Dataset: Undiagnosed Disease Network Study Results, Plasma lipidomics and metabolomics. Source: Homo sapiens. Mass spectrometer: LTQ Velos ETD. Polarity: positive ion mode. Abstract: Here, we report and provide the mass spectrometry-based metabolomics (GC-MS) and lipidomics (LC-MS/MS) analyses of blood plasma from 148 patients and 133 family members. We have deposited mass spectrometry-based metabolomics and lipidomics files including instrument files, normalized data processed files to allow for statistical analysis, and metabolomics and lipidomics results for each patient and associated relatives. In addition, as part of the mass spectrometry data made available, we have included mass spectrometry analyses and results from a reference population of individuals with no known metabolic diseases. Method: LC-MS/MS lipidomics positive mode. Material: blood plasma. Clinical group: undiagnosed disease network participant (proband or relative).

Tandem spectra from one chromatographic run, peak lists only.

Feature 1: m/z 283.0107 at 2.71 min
89.017 | 76; 122.982 | 10; 133.034 | 84; 134.989 | 10; 177.012 | 63; 180.846 | 13; 195.099 | 38; 201.037 | 27; 209.071 | 26; 221.095 | 13; 247.151 | 14; 251.168 | 20; 265.129 | 100; 266.162 | 19

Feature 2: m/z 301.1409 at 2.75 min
155.068 | 16; 196.973 | 28; 199.159 | 34; 213.090 | 28; 219.070 | 64; 227.081 | 17; 237.185 | 36; 240.170 | 63; 242.156 | 18; 255.245 | 41; 257.177 | 49; 269.098 | 52; 283.150 | 100; 284.210 | 18

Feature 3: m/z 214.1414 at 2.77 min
78.923 | 11; 113.058 | 9; 136.156 | 11; 138.153 | 12; 150.176 | 31; 153.817 | 11; 156.107 | 16; 158.026 | 21; 171.105 | 8; 179.228 | 21; 182.093 | 23; 185.981 | 85; 196.084 | 77; 197.174 | 100

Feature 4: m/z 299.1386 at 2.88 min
122.911 | 14; 169.190 | 10; 179.181 | 12; 199.136 | 21; 211.198 | 13; 225.165 | 24; 227.108 | 28; 239.179 | 31; 253.091 | 43; 257.125 | 10; 263.137 | 19; 267.184 | 36; 271.132 | 28; 281.138 | 100

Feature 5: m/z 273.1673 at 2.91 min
132.957 | 45; 145.002 | 8; 155.036 | 9; 173.157 | 14; 185.089 | 9; 197.964 | 11; 209.135 | 8; 227.240 | 37; 231.058 | 13; 237.155 | 12; 241.042 | 14; 245.110 | 10; 255.101 | 100; 256.120 | 33

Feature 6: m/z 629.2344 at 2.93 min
331.049 | 100; 332.119 | 7; 343.046 | 40; 344.079 | 4; 493.107 | 6; 496.797 | 5; 509.929 | 4; 531.181 | 3; 565.113 | 7; 569.164 | 3; 585.116 | 5; 610.677 | 4; 611.380 | 11

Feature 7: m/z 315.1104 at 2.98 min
85.039 | 18; 135.067 | 4; 152.975 | 13; 170.816 | 3; 187.134 | 10; 254.260 | 14; 255.199 | 100; 256.169 | 28; 269.196 | 7; 283.107 | 45; 287.153 | 7; 297.123 | 19

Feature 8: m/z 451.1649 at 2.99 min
387.172 | 21; 394.166 | 6; 395.097 | 100; 433.170 | 23

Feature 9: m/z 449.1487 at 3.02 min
260.993 | 7; 337.024 | 54; 393.086 | 100; 449.146 | 10

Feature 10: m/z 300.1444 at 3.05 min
196.226 | 4; 199.115 | 6; 200.052 | 5; 211.190 | 6; 215.234 | 5; 224.283 | 4; 240.085 | 10; 241.030 | 13; 242.043 | 5; 259.080 | 14; 264.181 | 4; 277.128 | 4; 282.174 | 46; 283.160 | 100

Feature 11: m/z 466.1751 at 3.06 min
164.929 | 3; 227.926 | 4; 337.023 | 19; 393.086 | 100; 449.147 | 10

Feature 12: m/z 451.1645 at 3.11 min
331.104 | 6; 387.138 | 59; 395.032 | 100; 433.101 | 54

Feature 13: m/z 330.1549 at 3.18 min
145.105 | 5; 186.210 | 17; 207.076 | 100; 258.208 | 8; 270.148 | 11; 271.284 | 6; 272.101 | 11; 293.357 | 6; 295.277 | 5; 297.123 | 16; 298.234 | 34; 311.298 | 6; 312.172 | 26; 313.212 | 27

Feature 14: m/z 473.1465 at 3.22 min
197.067 | 28; 283.182 | 36; 343.053 | 32; 353.174 | 18; 373.156 | 18; 385.109 | 17; 409.192 | 100; 410.121 | 21; 417.109 | 21; 437.323 | 20; 441.251 | 19; 454.492 | 24; 455.246 | 60; 456.200 | 23

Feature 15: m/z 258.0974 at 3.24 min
99.057 | 12; 124.089 | 7; 136.961 | 9; 146.146 | 13; 156.143 | 14; 172.854 | 7; 186.128 | 10; 212.272 | 9; 213.179 | 8; 223.209 | 19; 230.202 | 7; 239.084 | 6; 240.144 | 64; 241.145 | 100

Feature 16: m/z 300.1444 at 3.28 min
98.889 | 15; 132.109 | 7; 140.094 | 7; 145.102 | 9; 169.125 | 4; 214.206 | 4; 216.178 | 4; 241.196 | 35; 254.143 | 11; 258.200 | 5; 264.288 | 7; 282.112 | 41; 283.100 | 100; 283.918 | 16

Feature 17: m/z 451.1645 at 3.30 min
331.127 | 4; 387.141 | 55; 395.058 | 100; 433.115 | 46

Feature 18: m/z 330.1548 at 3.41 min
145.062 | 8; 186.001 | 22; 207.046 | 100; 258.184 | 4; 269.215 | 8; 270.173 | 7; 271.159 | 16; 272.159 | 7; 295.126 | 5; 298.075 | 5; 302.222 | 5; 302.924 | 5; 312.196 | 19; 313.092 | 10

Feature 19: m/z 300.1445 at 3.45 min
86.090 | 48; 97.072 | 15; 105.088 | 8; 168.166 | 20; 169.121 | 16; 240.252 | 21; 241.996 | 6; 254.939 | 20; 259.100 | 14; 265.243 | 8; 269.790 | 9; 271.189 | 12; 282.233 | 61; 283.185 | 100

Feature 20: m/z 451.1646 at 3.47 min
331.130 | 5; 387.177 | 52; 395.100 | 100; 433.171 | 46

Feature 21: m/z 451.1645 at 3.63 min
331.157 | 4; 387.205 | 52; 395.108 | 100; 433.167 | 45

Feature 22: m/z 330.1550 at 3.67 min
85.120 | 18; 121.014 | 6; 169.135 | 4; 186.005 | 15; 206.189 | 5; 207.071 | 95; 253.146 | 4; 254.063 | 8; 268.277 | 11; 271.145 | 100; 272.233 | 11; 295.064 | 5; 312.306 | 28; 313.097 | 23

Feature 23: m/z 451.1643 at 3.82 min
331.080 | 5; 387.093 | 50; 395.023 | 100; 433.089 | 45

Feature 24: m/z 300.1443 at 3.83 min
223.100 | 6; 237.234 | 4; 240.175 | 4; 282.060 | 20; 283.150 | 100; 300.145 | 25

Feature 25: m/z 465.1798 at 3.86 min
331.125 | 5; 387.161 | 62; 409.111 | 50; 433.126 | 100; 447.318 | 3

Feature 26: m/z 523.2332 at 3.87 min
207.175 | 5; 309.160 | 4; 381.251 | 4; 403.235 | 3; 407.256 | 3; 425.145 | 6; 435.067 | 4; 449.056 | 5; 463.206 | 8; 465.094 | 100; 477.252 | 7; 491.393 | 4; 504.490 | 16; 505.317 | 30

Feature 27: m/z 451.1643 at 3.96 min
331.149 | 4; 387.199 | 54; 395.099 | 100; 433.161 | 51

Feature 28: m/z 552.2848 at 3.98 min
239.261 | 3; 327.165 | 5; 329.129 | 4; 465.195 | 100; 494.213 | 9; 533.285 | 7; 534.267 | 14; 535.323 | 6

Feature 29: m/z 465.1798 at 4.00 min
331.077 | 6; 387.134 | 60; 409.052 | 45; 433.064 | 100

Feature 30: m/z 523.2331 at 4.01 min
343.228 | 3; 424.858 | 6; 465.264 | 100; 504.417 | 9; 505.526 | 12
